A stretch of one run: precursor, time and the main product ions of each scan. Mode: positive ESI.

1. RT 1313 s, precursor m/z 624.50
{"MZ": [617.4550, 615.4450, 605.4274, 619.4761, 609.4544, 603.4060, 607.4489, 610.1859, 613.4246, 591.4626, 621.4190, 575.4668, 279.2325, 616.4543, 611.4366, 593.4714, 620.4832, 618.4617, 601.4855, 601.3857, 608.4556, 573.4563, 589.4462, 281.2484, 604.4127, 606.4299, 603.5049, 611.1821], "intensity": [100, 89, 82, 77, 75, 69, 62, 58, 51, 51, 49, 47, 47, 44, 41, 41, 40, 39, 39, 39, 36, 35, 34, 34, 33, 31, 30, 29]}

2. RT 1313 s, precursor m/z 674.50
{"MZ": [663.4543, 651.4572, 353.2660, 664.4489, 661.4614, 652.4573, 659.4008, 665.4404, 650.4432, 672.5186, 655.4034, 671.4143, 657.4341, 653.4658, 369.2380, 607.3859, 354.2721, 666.4512, 331.2856, 669.4250, 667.4374, 658.4563, 657.3737, 184.0739, 653.4116, 653.2980, 495.2609, 413.3093], "intensity": [100, 100, 91, 63, 60, 45, 41, 41, 41, 35, 35, 32, 29, 28, 24, 24, 24, 22, 22, 20, 19, 18, 18, 17, 16, 16, 15, 15]}

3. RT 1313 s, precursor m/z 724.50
{"MZ": [184.0738, 707.5104, 703.5709, 708.5093, 716.5485, 717.5605, 709.4742, 706.5058, 704.5604, 701.4149, 719.4837, 717.4881, 721.5024, 715.4875, 713.4083, 704.4428, 719.5694, 705.4951, 722.4858, 720.5012, 702.4212, 702.5134, 718.5535, 714.4590, 185.0772, 703.4838, 701.5079, 503.3095], "intensity": [100, 56, 33, 30, 25, 22, 22, 21, 19, 18, 14, 14, 13, 10, 10, 10, 9, 9, 9, 9, 9, 9, 7, 7, 7, 7, 7, 6]}

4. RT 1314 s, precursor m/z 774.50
{"MZ": [767.5471, 756.5511, 184.0728, 757.5522, 768.5503, 769.5347, 765.5266, 760.5729, 758.5453, 759.4758, 761.5809, 764.5287, 751.5721, 755.5372, 770.5038, 708.4646, 760.5076, 772.5721, 766.5198, 754.5328, 771.5405, 752.5539, 307.2612, 762.5791, 763.5609, 753.5531, 623.5020, 758.2276], "intensity": [100, 100, 89, 71, 68, 47, 41, 40, 38, 37, 31, 29, 26, 25, 24, 20, 20, 19, 18, 18, 18, 15, 14, 14, 14, 13, 12, 12]}

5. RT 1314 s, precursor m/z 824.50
{"MZ": [806.5697, 807.5700, 804.5550, 805.5350, 818.5157, 822.5448, 184.0712, 803.4965, 820.5142, 819.5252, 808.5678, 814.5490, 815.5572, 816.5682, 801.5757, 817.5610, 811.5215, 810.5451, 575.5004, 802.5471, 809.5667, 821.5272, 307.2592, 800.5759, 813.5652, 813.3428, 801.4849, 805.4314], "intensity": [100, 63, 59, 45, 41, 39, 38, 36, 30, 26, 23, 19, 18, 17, 16, 16, 15, 14, 14, 14, 13, 13, 10, 9, 9, 7, 7, 7]}

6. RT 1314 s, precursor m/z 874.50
{"MZ": [866.5805, 870.6135, 575.5012, 603.5303, 867.5834, 851.5390, 874.5008, 853.5541, 857.5294, 871.6076, 852.5430, 868.5833, 859.5334, 601.5162, 869.5427, 855.5544, 854.5564, 863.5668, 862.6400, 858.5301, 861.5427, 849.5566, 307.2624, 576.5000, 872.5597, 871.5468, 577.5172, 604.5423], "intensity": [100, 100, 63, 57, 54, 50, 46, 43, 43, 42, 39, 37, 33, 32, 29, 28, 27, 27, 26, 26, 24, 23, 23, 23, 22, 21, 20, 20]}

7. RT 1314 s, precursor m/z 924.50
{"MZ": [910.6093, 911.6064, 914.6453, 901.5226, 627.5352, 915.6095, 916.6132, 911.4591, 903.5342, 902.5402, 909.5436, 912.6113, 913.5543, 913.4631, 904.5782, 307.2604, 905.5825, 625.5216, 901.6261, 893.6005, 628.5400, 917.6274, 907.5207, 298.9944, 906.5441, 887.5612, 922.5630, 912.4233], "intensity": [100, 56, 51, 50, 41, 41, 31, 31, 29, 25, 23, 21, 21, 17, 15, 13, 13, 12, 12, 12, 11, 11, 10, 10, 10, 9, 9, 9]}

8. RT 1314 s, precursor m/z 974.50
{"MZ": [958.6657, 954.6272, 959.6553, 955.6160, 952.6194, 963.4788, 956.6373, 507.2884, 523.2573, 957.6390, 961.6668, 956.5675, 964.6733, 960.6613, 937.5911, 307.2671, 962.5403, 545.2355, 505.3323, 533.3738, 529.2645, 309.2718, 953.6148, 970.3234, 966.6276, 943.6171, 966.4962, 963.6209], "intensity": [100, 85, 76, 45, 36, 30, 25, 19, 18, 18, 16, 15, 15, 15, 14, 14, 14, 13, 13, 13, 13, 12, 12, 12, 12, 12, 10, 10]}

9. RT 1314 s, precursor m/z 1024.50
{"MZ": [1002.6956, 1019.5959, 1003.7060, 1022.7495, 1020.6108, 561.4153, 1014.5691, 1021.7213, 577.3818, 1009.6555, 1001.5958, 1007.6406, 1004.7117, 1001.6926, 1010.6245, 521.4215, 595.3129, 509.3813, 1013.5715, 1021.5748, 1006.7307, 563.3583, 1011.5780, 1005.5703, 546.2339, 563.2252, 557.3613, 597.3342], "intensity": [100, 40, 38, 29, 27, 23, 22, 20, 17, 16, 16, 15, 14, 14, 14, 13, 13, 13, 12, 12, 11, 11, 10, 10, 10, 9, 9, 9]}

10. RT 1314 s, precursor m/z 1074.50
{"MZ": [1067.6494, 1068.6503, 1069.6619, 1063.6534, 1057.5986, 577.3850, 561.4116, 1064.6230, 557.3542, 1070.6311, 1054.1447, 1053.5760, 569.2815, 543.2233, 1055.5791, 1052.5405, 1053.6631, 559.3870, 1070.6895, 1051.6074, 1061.6334, 1054.6147, 597.3229, 541.3849, 575.3651, 1056.5808, 549.3503, 1071.6614], "intensity": [100, 37, 30, 20, 17, 16, 15, 14, 14, 13, 12, 11, 10, 10, 10, 10, 9, 9, 9, 9, 9, 9, 8, 8, 8, 8, 8, 8]}

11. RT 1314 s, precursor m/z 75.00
{"MZ": [59.0482, 69.0432, 60.0457, 53.0013, 61.0271, 53.0382, 70.0632, 72.0769, 65.0375, 58.0295, 51.0236, 54.0002], "intensity": [100, 16, 13, 13, 11, 10, 9, 5, 5, 4, 4, 3]}

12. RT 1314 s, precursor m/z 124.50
{"MZ": [59.0493, 118.0867, 65.0386, 77.0389, 122.0945, 108.0787, 73.0645, 58.0670, 121.0261, 91.0553, 72.0806, 70.0669, 67.0534, 55.0542, 79.0551, 107.0675, 106.0658, 100.0774, 93.0555, 114.0888, 59.0727, 81.0668, 80.0465, 78.0342, 60.0473, 109.0113, 92.0493, 109.0712], "intensity": [100, 59, 49, 39, 33, 33, 31, 31, 26, 24, 19, 19, 18, 18, 18, 15, 15, 15, 14, 14, 12, 12, 11, 11, 11, 11, 10, 10]}

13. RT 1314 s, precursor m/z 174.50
{"MZ": [158.1549, 149.0238, 107.0846, 159.1561, 135.1143, 93.0686, 102.0909, 79.0550, 57.0695, 121.1004, 158.0987, 163.1370, 91.0544, 81.0706, 105.0702, 121.0331, 117.0658, 73.0655, 165.0747, 135.0422, 120.0803, 170.0965, 133.1015, 132.0822, 163.0355, 149.0975, 55.0547, 167.1062], "intensity": [100, 32, 20, 17, 15, 15, 14, 14, 13, 12, 12, 11, 11, 11, 10, 10, 9, 9, 9, 9, 8, 8, 8, 8, 8, 8, 8, 7]}

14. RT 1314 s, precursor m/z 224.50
{"MZ": [205.1576, 149.0228, 93.0699, 163.1479, 107.0855, 220.1823, 79.0541, 81.0704, 145.1012, 95.0853, 121.1007, 91.0541, 207.1719, 67.0539, 189.1655, 206.1621, 219.1747, 187.1476, 119.0854, 109.1019, 55.0548, 135.0800, 217.1084, 149.0960, 105.0692, 123.0790, 133.1004, 159.0686], "intensity": [100, 82, 49, 47, 34, 32, 31, 31, 30, 30, 27, 27, 25, 24, 22, 22, 20, 19, 19, 19, 19, 18, 18, 17, 17, 15, 15, 15]}

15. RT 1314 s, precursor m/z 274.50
{"MZ": [149.0223, 150.0268, 263.2363, 95.0846, 270.2772, 81.0689, 256.2989, 245.2248, 67.0533, 205.0838, 121.0264, 135.1158, 121.1005, 57.0696, 133.1007, 123.1160, 69.0696, 109.0995, 147.1164, 219.2104, 137.1306, 83.0839, 107.0826, 251.1995, 161.1322, 261.2217, 243.2112], "intensity": [100, 14, 10, 10, 9, 9, 7, 7, 7, 6, 6, 6, 5, 5, 5, 4, 4, 4, 4, 4, 4, 4, 4, 3, 3, 3, 3]}

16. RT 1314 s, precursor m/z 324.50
{"MZ": [313.2741, 314.2785, 239.2369, 257.2490, 71.0858, 57.0698, 312.3630, 95.0858, 240.2408, 85.1014, 81.0702, 315.2766, 109.1013, 83.0854, 123.1175, 67.0539, 221.2254, 69.0702, 279.2314, 137.1328, 97.1010], "intensity": [100, 46, 42, 14, 13, 13, 12, 12, 12, 8, 8, 8, 8, 6, 6, 5, 5, 4, 4, 4, 3]}

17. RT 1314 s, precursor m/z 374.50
{"MZ": [353.2691, 354.2724, 369.2432, 149.0234, 370.2455, 357.1575, 363.3173, 355.2785, 277.1462, 355.0759, 333.2878, 361.3073, 343.2668, 341.0957, 345.2753, 356.2421, 368.3157, 354.3371, 371.1051, 315.2846, 346.2183, 361.2698, 129.0565, 341.2633, 359.3073, 335.2903, 57.0699, 133.1013], "intensity": [100, 28, 25, 23, 9, 9, 9, 8, 6, 6, 6, 6, 6, 5, 5, 5, 5, 5, 5, 5, 5, 4, 4, 4, 4, 4, 4, 4]}

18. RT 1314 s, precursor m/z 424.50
{"MZ": [405.3384, 387.3270, 403.3411, 421.3344, 411.3259, 401.3404, 406.3477, 419.3322, 413.3402, 385.3123, 389.3398, 417.3430, 415.3449, 388.3296, 404.3393, 407.3384, 377.3367, 375.3248, 149.0237, 369.3181, 418.3473, 373.2811, 412.3276, 422.3300, 391.2945, 399.3245, 305.2440, 199.1691], "intensity": [100, 98, 64, 44, 40, 39, 37, 37, 35, 33, 33, 31, 30, 30, 28, 28, 26, 23, 23, 21, 19, 18, 18, 18, 17, 16, 15, 14]}

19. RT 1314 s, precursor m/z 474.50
{"MZ": [431.3563, 467.3755, 449.3630, 223.1704, 447.3493, 395.3511, 417.3735, 413.3416, 469.3332, 463.3470, 455.3700, 279.2337, 465.3640, 461.3391, 433.3668, 415.3559, 377.3435, 457.3666, 429.3425, 419.3552, 389.3431, 464.3599, 450.3685, 403.3549, 459.3830, 435.3802, 411.3280, 432.3615], "intensity": [100, 88, 81, 77, 76, 75, 66, 62, 61, 60, 55, 55, 55, 53, 52, 51, 48, 47, 44, 42, 41, 39, 39, 37, 36, 36, 36, 36]}

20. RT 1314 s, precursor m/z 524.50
{"MZ": [521.4193, 503.4075, 501.3941, 519.4028, 522.4230, 505.3287, 517.3863, 515.3707, 504.4127, 502.3977, 485.3993, 507.3498, 520.4058, 467.3882, 513.3563, 475.3831, 483.3842, 506.3333, 509.3765, 279.2324, 493.3913, 518.3895, 465.3742, 499.3760, 405.3017, 379.2846, 457.3736, 407.3166], "intensity": [100, 92, 90, 69, 53, 52, 47, 39, 39, 37, 36, 32, 32, 27, 26, 25, 24, 24, 23, 22, 21, 20, 19, 18, 18, 17, 17, 17]}

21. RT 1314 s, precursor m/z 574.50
{"MZ": [561.4130, 559.3846, 557.3631, 550.6323, 521.4220, 562.4167, 279.2337, 551.3712, 560.3896, 558.3663, 555.3478, 539.4330, 563.4235, 551.6343, 519.4064, 552.3772, 559.4623, 553.3945, 563.2680, 503.4107, 522.4229, 537.4158, 564.4284, 554.4034, 560.4676, 540.4366, 547.4374, 295.2276], "intensity": [100, 69, 54, 42, 38, 38, 36, 33, 30, 25, 22, 22, 21, 18, 18, 18, 17, 17, 16, 16, 14, 14, 12, 10, 10, 10, 10, 9]}

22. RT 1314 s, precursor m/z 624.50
{"MZ": [619.4768, 617.4579, 615.4473, 603.4064, 605.4306, 609.4599, 607.4468, 621.4193, 620.4767, 601.3909, 603.5275, 618.4616, 616.4516, 613.4342, 610.1862, 279.2336, 601.4849, 604.4149, 591.4659, 611.4078, 606.4336, 614.4518, 573.4561, 622.4287, 575.4673, 355.0711, 610.4582, 621.4854], "intensity": [100, 88, 83, 79, 74, 67, 65, 47, 46, 44, 44, 42, 41, 41, 40, 39, 37, 37, 35, 34, 33, 33, 32, 32, 31, 30, 29, 29]}

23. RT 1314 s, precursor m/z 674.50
{"MZ": [663.4579, 651.4561, 353.2679, 664.4500, 665.4453, 661.4297, 650.4398, 672.5307, 657.4288, 653.4412, 652.4622, 659.4179, 671.4192, 369.2395, 651.5190, 655.4373, 658.4818, 667.4492, 662.4633, 184.0710, 607.3879, 660.4048, 495.2681, 669.4007, 331.2884, 666.4450, 551.3250, 670.5360], "intensity": [100, 81, 71, 64, 63, 58, 48, 46, 43, 43, 41, 40, 27, 26, 25, 23, 23, 20, 20, 19, 19, 19, 18, 18, 17, 17, 16, 14]}

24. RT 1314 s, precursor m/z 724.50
{"MZ": [184.0733, 707.5037, 703.5664, 701.4031, 717.5496, 716.5457, 721.5035, 708.5071, 704.5648, 706.5095, 719.5016, 713.4707, 705.5229, 715.4589, 185.0752, 702.4111, 718.5613, 703.4161, 722.5238, 700.5078, 716.4398, 710.4816, 709.5002, 712.4660, 702.5395, 709.3890, 719.5668, 701.5589], "intensity": [100, 44, 44, 32, 28, 27, 21, 19, 19, 19, 15, 13, 12, 12, 11, 11, 11, 9, 9, 9, 9, 8, 8, 8, 8, 8, 7, 7]}

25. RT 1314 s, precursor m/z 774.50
{"MZ": [756.5517, 184.0721, 767.5438, 768.5403, 757.5566, 760.5776, 751.5724, 765.5098, 758.5499, 761.5640, 769.5349, 770.5344, 759.4587, 762.5428, 764.5103, 772.5632, 771.5295, 755.5361, 753.5412, 755.4465, 763.5308, 759.5710, 754.5545, 760.2264, 760.4839, 766.5402, 752.5690, 758.2195], "intensity": [100, 89, 78, 65, 57, 55, 41, 40, 38, 35, 34, 32, 30, 27, 25, 25, 24, 20, 18, 16, 15, 14, 14, 13, 12, 12, 12, 11]}

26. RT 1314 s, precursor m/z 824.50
{"MZ": [806.5695, 807.5757, 804.5599, 818.5110, 803.4988, 805.5520, 822.5535, 184.0735, 815.5518, 820.5326, 817.5598, 802.5523, 816.5413, 819.5081, 821.5206, 808.5745, 575.5075, 811.5182, 814.5753, 800.5617, 809.5599, 801.5597, 307.2616, 810.5673, 813.5244, 813.6003, 812.5287, 810.5007], "intensity": [100, 54, 52, 43, 43, 37, 37, 32, 30, 29, 27, 23, 19, 19, 19, 18, 17, 17, 16, 15, 14, 12, 11, 9, 8, 8, 7, 6]}

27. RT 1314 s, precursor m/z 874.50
{"MZ": [870.6071, 866.5854, 867.5878, 871.5824, 851.5424, 575.5009, 853.5497, 603.5351, 855.5449, 869.5499, 872.5778, 852.5506, 857.5346, 854.5693, 601.5172, 858.5480, 859.5292, 604.5334, 577.5184, 599.4990, 868.5923, 307.2632, 862.6317, 861.5780, 856.5618, 576.5043, 863.5756, 850.5533], "intensity": [100, 78, 67, 66, 51, 46, 44, 38, 36, 35, 35, 33, 32, 31, 30, 30, 29, 22, 21, 21, 20, 20, 20, 19, 19, 17, 17, 15]}

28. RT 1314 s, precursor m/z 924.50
{"MZ": [910.6108, 901.5155, 914.6332, 627.5330, 915.6274, 911.6028, 902.5356, 911.4576, 909.5486, 912.6001, 903.5089, 919.6406, 916.6391, 307.2665, 904.5543, 628.5395, 913.6009, 921.5033, 919.4742, 912.4495, 625.5211, 908.5482, 907.5260, 887.5839, 888.5830, 915.5446, 913.4899, 916.5774], "intensity": [100, 73, 73, 51, 48, 47, 37, 28, 26, 24, 21, 21, 20, 19, 18, 18, 16, 14, 13, 13, 12, 12, 12, 12, 12, 11, 11, 11]}

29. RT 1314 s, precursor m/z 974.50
{"MZ": [958.6613, 959.6544, 954.6212, 955.6344, 963.4808, 960.6777, 957.5986, 965.4875, 523.2540, 545.2425, 963.6129, 961.6091, 971.5940, 952.5187, 964.4832, 507.2845, 964.6293, 957.4845, 307.2671, 529.3034, 956.6786, 965.6439, 533.3589, 969.6272, 968.6456, 957.6933, 505.3241, 953.6288], "intensity": [100, 70, 51, 41, 20, 18, 17, 17, 15, 14, 14, 13, 13, 12, 12, 11, 11, 10, 10, 9, 9, 9, 8, 8, 8, 8, 8, 7]}

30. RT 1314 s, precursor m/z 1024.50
{"MZ": [1002.6821, 1003.6906, 1020.5942, 1019.5844, 1021.5685, 1014.6173, 1013.5802, 1022.7648, 577.3724, 1000.6771, 1004.6656, 1007.6343, 1008.6915, 1001.6162, 1015.6578, 1009.5747, 1004.7211, 531.3431, 1010.5868, 1022.6204, 1021.7783, 1008.5819, 1009.6553, 533.3604, 561.4043, 563.2181, 1022.5529, 1006.5429], "intensity": [100, 60, 38, 34, 24, 21, 20, 18, 17, 17, 16, 15, 14, 14, 13, 12, 12, 11, 11, 11, 10, 10, 10, 9, 9, 9, 9, 9]}

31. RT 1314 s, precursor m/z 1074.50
{"MZ": [1067.6376, 1068.6467, 1069.6561, 1063.6407, 539.4323, 615.3328, 561.4102, 577.3876, 1055.6575, 1053.7228, 578.3889, 1051.6696, 1059.6664, 1071.7559, 1064.6217, 1051.5626, 1051.7792, 1065.5248, 1057.6753, 1065.7115, 1054.5104, 635.3885, 619.4042, 1060.5964, 1065.6071, 1061.6664, 617.4461, 609.2839], "intensity": [100, 60, 55, 43, 37, 36, 34, 32, 29, 22, 22, 22, 21, 18, 18, 18, 18, 18, 18, 17, 16, 16, 16, 15, 14, 14, 13, 13]}

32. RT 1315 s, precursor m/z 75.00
{"MZ": [59.0476, 69.0430, 60.0446, 61.0274, 53.0376, 53.0008, 73.0614, 70.0622, 56.0472, 72.0427, 72.0778, 65.0368, 66.0442], "intensity": [100, 16, 13, 10, 9, 8, 6, 5, 5, 4, 3, 3, 3]}

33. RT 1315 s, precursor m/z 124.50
{"MZ": [59.0492, 118.0854, 65.0384, 121.0292, 58.0650, 122.0954, 73.0658, 77.0383, 79.0557, 93.0553, 108.0811, 91.0553, 107.0811, 72.0806, 109.0735, 121.0882, 106.0647, 80.0511, 109.0124, 115.0530, 59.0718, 61.0666, 120.0793, 55.0544, 110.0643, 92.0524, 60.0507, 67.0508], "intensity": [100, 87, 79, 63, 58, 58, 55, 45, 37, 36, 35, 31, 30, 26, 25, 22, 21, 19, 18, 18, 17, 17, 17, 16, 16, 16, 15, 14]}

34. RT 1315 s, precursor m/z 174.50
{"MZ": [158.1539, 149.0219, 91.0535, 135.1099, 107.0836, 102.0902, 159.1572, 57.0705, 158.0952, 79.0528, 121.0994, 105.0696, 170.0985, 149.1001, 93.0676, 163.1419, 133.0682, 157.0763, 117.0610, 77.0391, 133.1005, 167.1075, 67.0544, 163.0373, 69.0691, 55.0545, 153.1214, 142.0649], "intensity": [100, 32, 18, 15, 14, 12, 10, 10, 10, 10, 10, 9, 8, 8, 8, 7, 7, 7, 7, 7, 6, 6, 6, 6, 6, 6, 6, 6]}

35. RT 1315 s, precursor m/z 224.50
{"MZ": [205.1590, 149.0237, 163.1473, 93.0684, 220.1836, 95.0849, 145.1000, 81.0686, 67.0533, 207.1679, 121.1012, 159.0664, 135.0818, 149.0967, 107.0844, 79.0540, 131.0861, 206.1659, 91.0541, 219.1778, 135.1166, 105.0687, 217.1077, 119.0832, 203.1470, 133.1014, 177.0556, 117.0686], "intensity": [100, 86, 55, 42, 37, 36, 28, 28, 26, 25, 23, 23, 22, 22, 22, 21, 21, 19, 19, 18, 17, 16, 16, 16, 15, 15, 15, 15]}

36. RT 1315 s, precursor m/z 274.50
{"MZ": [149.0233, 150.0253, 81.0704, 270.2793, 67.0540, 95.0856, 256.2980, 263.2404, 205.0880, 121.1010, 109.1017, 135.1170, 57.0696, 69.0702, 245.2274, 123.1184, 55.0546, 83.0847, 121.0292, 97.1018, 107.0847, 251.2018, 119.0856, 137.1331, 161.1333, 133.1006, 219.2122, 147.1181], "intensity": [100, 18, 13, 12, 11, 11, 9, 8, 7, 7, 6, 6, 5, 5, 5, 5, 5, 5, 5, 4, 4, 4, 4, 4, 4, 4, 3, 3]}

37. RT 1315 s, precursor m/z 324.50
{"MZ": [313.2749, 239.2374, 314.2779, 57.0702, 312.3642, 71.0855, 95.0854, 257.2472, 240.2411, 315.2807, 85.1012, 81.0702, 109.1011, 83.0857, 123.1168, 69.0700, 137.1320, 67.0548, 97.1014], "intensity": [100, 39, 31, 14, 14, 13, 12, 11, 10, 9, 8, 7, 6, 6, 5, 4, 4, 4, 3]}

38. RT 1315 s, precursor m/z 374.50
{"MZ": [353.2672, 149.0233, 369.2419, 354.2709, 355.2776, 363.3074, 357.2789, 343.2703, 277.1472, 361.2728, 368.3863, 352.2662, 195.1231, 133.0964, 357.1561, 346.2153, 371.3167, 135.1155, 370.2436, 368.3123, 121.1023, 129.0549, 267.0048, 337.2982, 338.3391, 147.1189, 345.2817, 354.3426], "intensity": [100, 39, 32, 30, 15, 13, 12, 11, 10, 10, 9, 9, 8, 8, 8, 7, 7, 7, 7, 7, 7, 6, 6, 6, 6, 6, 6, 6]}

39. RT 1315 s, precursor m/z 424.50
{"MZ": [405.3430, 387.3260, 403.3438, 421.3413, 411.3270, 415.3449, 388.3268, 385.3138, 413.3350, 406.3405, 407.3263, 419.3311, 417.3358, 149.0231, 401.3424, 199.1675, 375.3230, 389.3397, 391.3163, 171.1326, 377.3398, 418.3441, 404.3416, 369.3127, 217.1787, 412.3340, 279.2342, 361.3086], "intensity": [100, 84, 50, 44, 40, 35, 34, 32, 32, 31, 29, 29, 28, 28, 22, 22, 21, 21, 19, 17, 17, 17, 17, 16, 14, 14, 13, 13]}

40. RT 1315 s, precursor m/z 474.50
{"MZ": [223.1700, 431.3550, 447.3475, 449.3636, 469.3300, 467.3745, 395.3510, 463.3437, 413.3427, 415.3587, 417.3734, 457.3653, 377.3441, 433.3677, 455.3643, 389.3429, 465.3654, 279.2340, 429.3440, 439.3585, 459.3826, 435.3829, 441.3683, 411.3279, 432.3601, 419.3551, 464.3676, 401.3418], "intensity": [100, 96, 89, 81, 79, 67, 66, 55, 55, 53, 53, 52, 49, 49, 49, 49, 47, 46, 43, 41, 39, 37, 37, 36, 36, 36, 35, 35]}

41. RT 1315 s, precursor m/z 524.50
{"MZ": [521.4194, 503.4079, 501.3952, 519.4042, 522.4246, 517.3896, 505.3311, 504.4137, 515.3726, 507.3469, 485.3994, 502.3978, 520.4083, 513.3583, 483.3825, 475.3816, 467.3911, 493.3938, 509.3722, 465.3742, 279.2329, 391.3572, 405.3020, 506.3338, 281.2482, 379.2857, 499.3798, 508.3538], "intensity": [100, 91, 89, 64, 52, 50, 49, 45, 35, 35, 34, 33, 29, 26, 25, 25, 24, 22, 22, 21, 20, 20, 19, 18, 18, 18, 17, 16]}

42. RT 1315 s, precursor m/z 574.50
{"MZ": [561.4130, 559.3874, 557.3642, 562.4173, 550.6301, 551.3732, 279.2338, 560.3939, 563.4219, 521.4217, 558.3690, 555.3482, 553.3892, 539.4360, 552.3788, 559.4672, 551.6342, 560.4716, 564.4258, 563.2645, 519.4084, 522.4249, 565.4454, 537.4138, 554.3909, 556.3525, 541.4478, 571.3381], "intensity": [100, 63, 47, 43, 38, 30, 27, 26, 25, 22, 21, 21, 16, 16, 14, 14, 14, 11, 10, 10, 10, 9, 9, 9, 8, 8, 8, 8]}

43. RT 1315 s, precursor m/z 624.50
{"MZ": [619.4752, 617.4576, 603.4116, 605.4255, 615.4448, 609.4630, 621.4250, 607.4489, 613.4343, 620.4855, 601.4835, 616.4485, 611.4499, 604.4099, 606.4225, 618.4597, 610.1828, 601.3862, 603.5173, 608.4476, 591.4639, 622.4286, 615.3475, 279.2328, 612.4327, 610.4631, 573.4464, 355.0702], "intensity": [100, 86, 80, 76, 70, 63, 55, 48, 47, 46, 45, 41, 39, 38, 37, 37, 36, 36, 33, 32, 31, 31, 30, 29, 28, 25, 25, 24]}

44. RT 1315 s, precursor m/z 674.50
{"MZ": [651.4593, 663.4474, 664.4532, 652.4574, 665.4440, 657.4094, 661.4169, 672.5231, 653.4447, 650.4435, 659.4096, 671.4194, 655.4094, 658.4907, 666.4417, 660.4328, 669.4040, 551.3255, 654.4600, 656.4843, 662.4071, 353.2672, 184.0723, 607.3876, 672.4135, 667.4588, 661.5163, 651.2671], "intensity": [100, 94, 64, 58, 56, 56, 50, 46, 46, 40, 40, 37, 34, 27, 25, 24, 23, 22, 22, 21, 21, 19, 18, 17, 15, 14, 13, 13]}

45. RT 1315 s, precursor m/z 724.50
{"MZ": [184.0724, 703.5686, 707.5015, 716.5462, 701.4036, 717.5555, 708.4879, 719.5350, 704.5651, 715.4572, 706.5234, 704.4507, 709.4663, 717.4730, 702.4280, 721.5016, 185.0753, 705.4637, 718.5273, 703.4626, 701.5482, 700.4673, 705.5579, 710.5054, 709.5148, 702.5278, 722.4951, 720.5392], "intensity": [100, 42, 41, 33, 28, 25, 24, 22, 21, 16, 16, 14, 14, 13, 11, 11, 10, 10, 9, 9, 9, 8, 8, 8, 8, 8, 8, 7]}

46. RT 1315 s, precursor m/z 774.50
{"MZ": [756.5513, 767.5465, 184.0722, 768.5337, 757.5500, 769.5410, 760.5739, 761.5780, 751.5606, 759.4580, 772.5555, 755.5499, 758.5565, 764.5248, 754.5331, 766.5173, 759.5445, 753.5103, 765.5453, 770.5471, 771.5179, 765.4725, 763.5162, 708.4632, 307.2622, 760.4777, 752.5598, 770.4911], "intensity": [100, 90, 84, 72, 57, 46, 46, 31, 30, 28, 26, 22, 22, 21, 21, 19, 18, 17, 16, 16, 15, 15, 14, 14, 13, 13, 13, 13]}

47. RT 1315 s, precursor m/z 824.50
{"MZ": [806.5678, 804.5498, 807.5699, 805.5468, 818.5128, 822.5580, 803.4927, 184.0728, 820.5209, 819.5105, 811.5154, 815.5494, 808.5641, 809.5483, 814.5583, 801.5711, 817.5734, 812.5041, 821.5270, 307.2645, 816.5568, 813.5279, 575.5024, 813.6078, 802.5102, 815.6949, 800.5907, 810.5308], "intensity": [100, 59, 51, 47, 44, 41, 41, 40, 35, 23, 22, 21, 21, 20, 20, 18, 17, 15, 15, 13, 13, 12, 11, 10, 9, 8, 8, 7]}

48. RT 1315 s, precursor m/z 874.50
{"MZ": [866.5892, 870.6090, 871.5822, 874.4972, 851.5477, 854.5613, 867.5978, 603.5333, 853.5630, 863.5786, 575.5054, 868.5806, 857.5101, 601.5287, 872.5832, 856.5595, 858.5306, 852.5560, 855.5643, 862.6469, 857.5889, 869.5560, 307.2635, 602.5200, 627.5335, 599.4972, 859.5505, 604.5449], "intensity": [100, 91, 66, 55, 51, 50, 49, 45, 44, 40, 38, 35, 34, 33, 32, 28, 28, 28, 28, 26, 23, 23, 21, 18, 18, 18, 18, 17]}

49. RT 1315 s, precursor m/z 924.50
{"MZ": [910.6016, 914.6381, 901.5173, 911.6103, 915.5820, 902.5266, 915.6486, 909.5443, 627.5340, 913.5940, 912.6018, 911.4590, 916.6456, 307.2621, 625.5304, 907.5435, 912.4497, 913.4514, 906.6043, 904.5681, 908.5388, 918.6006, 900.5067, 889.5842, 298.9942, 903.5137, 907.6542, 917.6429], "intensity": [100, 78, 63, 50, 46, 46, 38, 35, 34, 30, 29, 27, 24, 17, 17, 17, 16, 16, 15, 14, 14, 14, 13, 13, 13, 12, 11, 10]}

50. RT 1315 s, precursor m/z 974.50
{"MZ": [958.6548, 959.6627, 954.6312, 955.6431, 963.4734, 960.6477, 965.4930, 956.6342, 957.6211, 964.4872, 965.6268, 307.2559, 953.5917, 507.2843, 966.5513, 963.6274, 961.4886, 523.2586, 962.4575, 972.5807, 941.6503, 967.6115, 952.5466, 951.4903, 968.6463, 958.5718, 962.6548, 969.6807], "intensity": [100, 84, 73, 32, 28, 25, 22, 18, 16, 14, 13, 13, 13, 13, 12, 12, 12, 12, 11, 11, 11, 10, 10, 10, 10, 9, 9, 8]}

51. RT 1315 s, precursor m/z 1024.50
{"MZ": [1002.6822, 1003.6891, 1020.5898, 1019.5842, 1005.5896, 1022.7501, 1021.5811, 1004.6782, 1007.6387, 1001.6225, 1012.5765, 1006.6848, 543.2335, 1011.5378, 599.3749, 1011.6619, 489.3648, 1008.6442, 1014.7341, 1009.5704, 561.4111, 1014.6251, 1022.5653, 1012.6586, 601.3301, 569.3048, 1017.6271, 1000.6765], "intensity": [100, 69, 30, 30, 25, 23, 22, 21, 19, 18, 15, 14, 13, 13, 12, 12, 12, 11, 11, 11, 11, 10, 9, 9, 9, 8, 8, 8]}

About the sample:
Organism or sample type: Homo sapiens
Mass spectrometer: TripleTOF 5600+
Method: SWATH positive mode
Clinical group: NASH with hepatocellular carcinoma
Material: serum
Title: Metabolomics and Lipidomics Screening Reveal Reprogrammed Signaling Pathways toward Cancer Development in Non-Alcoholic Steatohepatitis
